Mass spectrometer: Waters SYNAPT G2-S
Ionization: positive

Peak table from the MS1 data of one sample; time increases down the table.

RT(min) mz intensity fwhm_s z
5.82 194.950 1.3e2 5 -
5.82 88.974 1.1e2 6 -
5.83 168.949 1.8e2 6 -
5.83 98.963 1.8e2 3 -
5.84 230.887 4.0e2 6 -
5.86 104.002 4.3e2 8 -
5.86 321.134 2.8e2 7 -
5.86 179.059 2.6e2 4 -
5.86 192.142 1.9e2 8 -
5.86 114.966 1.8e2 6 -
5.86 429.245 1.5e2 12 -
5.86 222.956 1.4e2 6 -
5.86 131.945 1.4e2 9 -
5.89 413.272 2.7e2 8 -
5.89 184.880 2.5e2 5 -
5.89 144.976 1.3e2 12 -
5.89 167.102 1.3e2 12 -
5.90 91.048 1.1e2 11 -
5.90 126.980 1.1e2 12 -
5.90 155.112 9.7e1 5 -
5.91 441.308 1.3e2 8 -
5.91 182.186 1.1e2 10 -
5.91 101.933 9.1e1 3 -
5.92 173.074 4.4e2 12 -
5.92 142.960 3.0e2 7 -
5.92 118.080 2.7e2 8 -
5.92 181.103 2.4e2 7 -
5.92 218.106 1.6e2 14 -
5.92 219.895 7.3e1 4 -
5.93 109.962 2.1e2 4 -
5.94 125.980 4.1e2 7 -
5.94 114.084 3.8e2 11 -
5.94 214.138 3.5e2 2 -
5.94 173.045 1.3e2 7 -
5.94 228.231 1.2e2 8 -
5.95 111.962 2.2e2 3 -
5.95 135.985 1.8e2 5 -
5.95 457.280 8.8e1 5 -
5.96 136.926 2.1e2 10 -
5.96 192.944 2.0e2 4 -
5.96 122.052 1.1e2 4 -
5.98 141.978 3.8e2 2 -
5.98 279.863 2.1e2 5 -
5.98 241.883 1.4e2 7 -
5.98 164.123 1.3e2 5 -
5.98 384.276 1.1e2 5 -
5.98 55.928 8.1e1 5 -
5.99 192.155 4.5e2 6 -
5.99 112.964 1.4e2 5 -
5.99 216.098 1.2e2 4 -
5.99 197.126 2.1e2 10 -
5.99 127.950 1.7e2 7 -
5.99 118.058 1.5e2 3 -
5.99 215.124 1.4e2 3 -
6.00 312.327 3.6e2 6 -
6.00 112.949 2.8e2 4 -
6.00 209.976 1.9e2 6 -
6.00 95.967 1.2e2 7 -
6.00 177.122 8.7e1 5 -
6.01 229.102 1.9e2 8 -
6.01 98.980 1.9e2 8 -
6.01 103.949 1.8e2 16 -
6.01 130.002 1.5e2 19 -
6.02 191.937 4.4e2 3 -
6.02 181.928 3.7e2 6 -
6.02 194.112 3.0e2 6 -
6.02 229.138 1.9e2 21 -
6.02 187.091 7.1e1 3 -
6.03 261.129 2.9e2 3 -
6.03 199.176 2.1e2 11 -
6.03 167.914 1.6e2 4 -
6.03 181.103 1.3e2 7 -
6.03 140.989 1.1e2 3 -
6.04 171.144 4.0e2 5 -
6.04 209.924 2.7e2 14 -
6.04 177.945 1.2e2 6 -
6.05 284.294 3.2e2 6 -
6.05 126.965 3.1e2 13 -
6.05 161.090 1.5e2 7 -
6.05 172.128 1.4e2 9 -
6.05 174.122 1.1e2 10 -
6.05 187.125 9.5e1 6 -
6.06 170.973 2.4e2 9 -
6.06 170.089 1.4e2 9 -
6.07 161.005 2.4e2 11 -
6.07 138.967 1.9e2 9 -
6.07 135.075 1.7e2 7 -
6.07 247.891 1.5e2 8 -
6.07 154.977 1.4e2 7 -
6.07 131.923 2.7e2 13 -
6.07 197.126 2.2e2 7 -
6.07 140.960 2.2e2 9 -
6.07 134.936 1.7e2 16 -
6.07 118.059 1.5e2 10 -
6.07 201.884 1.4e2 6 -
6.11 413.273 2.2e2 6 -
6.11 219.895 1.8e2 6 -
6.11 144.976 1.6e2 22 -
6.12 184.880 1.7e2 4 -
6.12 222.123 1.4e2 13 -
6.12 245.098 6.7e1 4 -
6.13 151.068 1.4e2 4 -
6.13 313.332 9.4e1 5 -
6.13 367.267 9.3e1 7 -
6.13 194.114 4.5e2 12 -
6.13 173.076 3.3e2 4 -
6.13 201.108 2.3e2 7 -
6.13 177.123 2.0e2 2 -
6.13 218.924 1.5e2 11 -
6.13 122.091 9.3e1 5 -
6.14 112.949 2.8e2 4 -
6.14 317.049 1.4e2 7 -
6.14 195.084 1.4e2 3 -
6.14 413.267 8.4e1 5 -
6.16 181.929 2.6e2 5 -
6.16 174.144 2.1e2 16 -
6.16 236.938 1.7e2 8 -
6.16 166.954 1.6e2 4 -
6.17 383.260 2.1e2 4 -
6.17 138.983 1.8e2 19 -
6.17 423.228 1.2e2 11 -
6.17 157.996 1.2e2 16 -
6.17 115.958 1.2e2 12 -
6.17 150.121 9.0e1 4 -
6.18 192.940 1.8e2 5 -
6.18 200.142 4.6e2 7 -
6.18 149.017 1.8e2 9 -
6.18 140.989 1.7e2 6 -
6.19 197.122 1.6e2 11 -
6.19 108.954 9.9e1 4 -
6.20 365.161 4.2e2 7 -
6.20 133.080 2.1e2 6 -
6.20 105.027 1.6e2 17 -
6.20 99.962 1.6e2 26 -
6.22 95.966 1.7e2 11 -
6.22 143.954 9.0e1 9 -
6.23 156.037 4.7e2 5 -
6.23 201.105 2.4e2 6 -
6.23 140.063 1.8e2 8 -
6.23 225.108 1.3e2 8 -
6.23 222.958 1.1e2 9 -
6.23 218.864 1.1e2 12 -
6.23 139.958 9.8e1 7 -
6.24 114.965 3.4e2 8 -
6.24 284.238 2.6e2 7 -
6.24 179.058 1.8e2 6 -
6.24 317.052 1.5e2 6 -
6.26 170.973 2.7e2 7 -
6.26 209.925 2.6e2 22 -
6.26 136.924 2.2e2 7 -
6.26 114.958 1.9e2 16 -
6.26 229.101 1.7e2 10 -
6.26 170.091 1.3e2 12 -
6.26 152.974 1.1e2 12 -
6.26 302.081 7.5e1 6 -
6.27 182.958 3.3e2 11 -
6.27 172.972 3.0e2 5 -
6.27 161.007 3.0e2 12 -
6.27 194.115 3.0e2 8 -
6.27 94.960 2.3e2 5 -
6.27 363.168 1.8e2 9 -
6.27 118.080 1.3e2 15 -
6.28 130.153 2.8e2 13 -
6.28 187.122 2.8e2 5 -
6.28 199.176 2.2e2 13 -
6.28 138.965 9.2e1 7 -
6.31 194.112 3.4e2 15 -
6.31 172.127 2.6e2 6 -
6.31 163.034 2.4e2 6 -
6.31 97.985 2.4e2 5 -
6.31 122.090 1.4e2 7 -
6.31 102.085 8.8e1 6 -
6.32 192.153 3.7e2 2 -
6.32 182.130 9.5e1 6 -
6.33 192.944 3.0e2 18 -
6.33 98.978 2.1e2 4 -
6.33 142.956 1.5e2 8 -
6.34 312.327 3.2e2 13 -
6.34 413.275 2.6e2 3 -
6.34 130.060 1.7e2 4 -
6.34 124.949 1.5e2 25 -
6.34 112.961 1.3e2 5 -
6.34 126.979 9.6e1 6 -
6.35 245.135 3.3e2 8 -
6.35 259.116 2.3e2 3 -
6.35 167.912 1.8e2 6 -
6.35 145.029 1.5e2 6 -
6.35 233.068 8.8e1 10 -
6.37 158.956 1.7e2 13 -
6.37 222.954 1.3e2 5 -
6.37 140.996 1.0e2 7 -
6.38 191.938 3.8e2 5 -
6.38 115.958 1.5e2 6 -
6.38 114.061 9.1e1 8 -
6.38 383.267 8.9e1 4 -
6.39 158.091 3.3e2 13 -
6.39 133.058 2.4e2 5 -
6.39 97.954 1.6e2 14 -
6.39 93.967 9.9e1 9 -
6.40 184.988 2.1e2 13 -
6.40 138.965 1.9e2 22 -
6.40 214.109 3.1e2 10 -
6.40 149.018 2.8e2 4 -
6.40 154.976 1.3e2 7 -
6.40 117.928 1.0e2 13 -
6.40 144.988 8.6e1 6 -
6.41 179.059 3.1e2 3 -
6.42 136.925 2.1e2 5 -
6.43 231.114 3.4e2 8 -
6.43 181.931 2.3e2 7 -
6.43 158.954 2.1e2 11 -
6.43 281.100 1.6e2 16 -
6.43 109.962 1.4e2 11 -
6.43 275.083 1.2e2 9 -
6.45 140.063 1.6e2 16 -
6.45 247.890 1.4e2 4 -
6.45 134.936 1.0e2 6 -
6.46 181.926 3.5e2 7 -
6.46 136.915 1.8e2 8 -
6.46 163.034 1.4e2 5 -
6.46 112.964 1.2e2 10 -
6.48 416.291 3.8e2 11 -
6.48 140.961 2.1e2 11 -
6.48 140.992 1.7e2 13 -
6.50 174.181 4.1e2 9 -
6.50 192.142 2.3e2 11 -
6.50 179.059 2.2e2 9 -
6.50 230.890 1.5e2 11 -
6.50 156.072 1.3e2 9 -
6.54 174.179 4.2e2 10 -
6.54 208.941 2.6e2 9 -
6.54 122.053 1.8e2 9 -
6.54 272.878 1.5e2 8 -
6.55 257.096 3.0e2 10 -
6.55 229.101 2.9e2 11 -
6.55 184.881 2.5e2 8 -
6.55 231.087 2.1e2 18 -
6.57 229.137 2.5e2 11 -
6.57 279.864 2.3e2 5 -
6.57 97.984 2.2e2 10 -
6.57 138.983 1.9e2 15 -
6.57 192.936 1.6e2 11 -
6.57 117.929 1.4e2 11 -
6.57 245.135 1.4e2 8 -
6.57 140.953 1.2e2 13 -
6.57 149.090 1.2e2 15 -
6.57 327.205 8.8e1 6 -
6.60 156.036 4.2e2 17 -
6.60 174.124 2.2e2 8 -
6.60 135.987 1.7e2 13 -
6.60 261.131 1.4e2 5 -
6.61 149.016 3.3e2 16 -
6.61 312.330 1.8e2 25 -
6.61 101.932 1.3e2 8 -
6.61 105.027 1.0e2 11 -
6.62 118.080 2.1e2 24 -
6.62 230.886 2.0e2 14 -
6.62 349.186 9.8e1 8 -
6.64 191.934 2.8e2 11 -
6.64 155.064 2.4e2 11 -
6.64 208.940 2.0e2 15 -
6.64 174.144 1.9e2 16 -
6.64 201.883 1.5e2 9 -
6.64 143.953 1.3e2 14 -
6.64 247.890 1.1e2 10 -
6.67 125.980 4.0e2 11 -
6.67 166.954 3.2e2 11 -
6.67 199.146 3.0e2 21 -
6.67 95.966 1.1e2 9 -
6.68 284.294 3.0e2 9 -
6.68 429.247 1.4e2 23 -
6.68 209.978 1.4e2 19 -
6.68 105.946 8.0e1 8 -
6.69 112.963 2.3e2 10 -
6.69 89.934 1.6e2 12 -
6.69 222.955 1.2e2 16 -
6.74 145.029 2.1e2 18 -
6.74 131.944 2.0e2 32 -
6.74 125.102 1.4e2 13 -
6.76 111.962 2.8e2 7 -
6.76 179.060 1.9e2 9 -
6.76 317.051 1.5e2 10 -
6.76 214.135 1.4e2 9 -
6.76 111.085 1.2e2 12 -
6.76 98.978 9.4e1 18 -
6.76 138.960 6.8e1 11 -
6.77 233.070 1.5e2 8 -
6.77 309.935 7.8e1 7 -
6.79 432.292 4.5e2 5 -
6.79 140.991 2.4e2 7 -
6.79 227.087 1.6e2 7 -
6.79 131.923 1.5e2 17 -
6.79 257.134 1.2e2 12 -
6.80 273.129 9.4e1 10 -
6.82 225.108 2.2e2 5 -
6.82 275.145 1.9e2 5 -
6.82 174.124 1.6e2 10 -
6.82 207.981 1.5e2 9 -
6.84 151.917 2.8e2 17 -
6.84 177.122 2.2e2 30 -
6.84 209.924 1.8e2 15 -
6.84 174.143 1.7e2 5 -
6.86 170.091 2.4e2 8 -
6.86 144.976 1.5e2 20 -
6.88 192.945 4.6e2 9 -
6.88 194.113 2.9e2 11 -
6.88 137.958 2.7e2 11 -
6.88 201.883 2.1e2 8 -
6.88 139.958 1.2e2 12 -
6.88 165.084 7.7e1 10 -
6.89 197.126 2.7e2 14 -
6.89 192.142 1.9e2 12 -
6.89 184.880 1.7e2 10 -
6.89 181.981 1.3e2 14 -
6.89 282.907 1.0e2 8 -
6.91 157.080 4.0e2 14 -
6.91 261.128 2.0e2 18 -
6.91 124.950 1.2e2 12 -
6.91 95.967 1.0e2 6 -
6.94 158.091 2.8e2 9 -
6.94 182.960 2.6e2 9 -
6.94 127.973 2.3e2 12 -
6.94 157.997 2.2e2 22 -
6.96 182.957 3.8e2 27 -
6.96 230.888 3.3e2 23 -
6.96 161.091 2.0e2 11 -
6.96 123.073 1.1e2 10 -
6.97 231.119 1.6e2 8 -
6.97 252.025 1.2e2 5 -
6.99 140.990 2.1e2 12 -
6.99 268.911 1.7e2 10 -
6.99 284.295 1.6e2 6 -
6.99 182.186 1.5e2 4 -
6.99 211.091 1.2e2 11 -
6.99 138.960 1.1e2 5 -
6.99 218.150 1.1e2 4 -
6.99 245.133 4.7e2 7 -
6.99 181.928 3.8e2 8 -
6.99 181.103 2.6e2 4 -
6.99 184.988 1.4e2 6 -
6.99 279.865 1.4e2 12 -
6.99 136.915 1.1e2 6 -
7.01 191.936 3.4e2 5 -
7.01 172.107 1.9e2 45 -
7.01 144.075 1.6e2 33 -
7.01 98.978 1.3e2 5 -
7.02 334.227 3.8e2 4 -
7.02 432.291 2.0e2 9 -
7.02 214.136 1.8e2 8 -
7.02 148.035 1.7e2 9 -
7.02 122.054 1.6e2 12 -
7.02 383.266 1.1e2 6 -
7.02 247.890 1.1e2 4 -
7.03 194.113 4.8e2 42 1
7.03 170.972 2.6e2 6 -
7.03 181.931 1.7e2 6 -
7.05 199.090 4.4e2 12 -
7.05 105.947 1.3e2 6 -
7.06 92.959 2.4e2 10 -
7.06 138.957 1.5e2 6 -
7.06 115.972 1.4e2 9 -
7.08 268.908 3.2e2 14 -
7.08 209.925 2.9e2 19 -
7.08 261.129 1.7e2 4 -
7.08 175.109 1.0e2 9 -
7.09 541.276 2.4e2 6 -
7.09 277.096 2.1e2 14 -
7.09 99.963 2.0e2 12 -
7.09 125.102 1.7e2 8 -
7.09 156.074 1.6e2 11 -
7.11 503.319 4.8e2 5 -
7.11 131.944 1.8e2 12 -
7.11 149.090 1.3e2 8 -
7.12 124.949 2.6e2 8 -
7.12 222.955 1.8e2 10 -
7.12 179.103 1.4e2 8 -
7.17 158.091 3.5e2 6 -
7.17 105.027 1.9e2 23 -
7.18 199.147 2.7e2 11 -
7.18 268.909 2.2e2 15 -
7.18 307.861 1.8e2 9 -
7.20 258.886 2.7e2 7 -
7.20 312.327 2.7e2 12 -
7.20 174.123 1.7e2 4 -
7.21 204.113 2.4e2 14 -
7.21 124.080 2.0e2 10 -
7.21 236.936 2.0e2 10 -
7.21 520.350 2.0e2 14 -
7.21 167.913 1.5e2 18 -
7.23 100.924 1.2e2 9 -
7.23 245.894 1.1e2 8 -
7.24 191.935 4.0e2 11 -
7.24 199.176 2.8e2 12 -
7.24 151.917 2.6e2 32 -
7.24 592.409 2.1e2 4 -
7.24 157.998 2.0e2 13 -
7.24 177.122 1.9e2 19 -
7.24 171.095 1.6e2 11 -
7.24 118.060 1.6e2 10 -
7.24 135.075 1.5e2 15 -
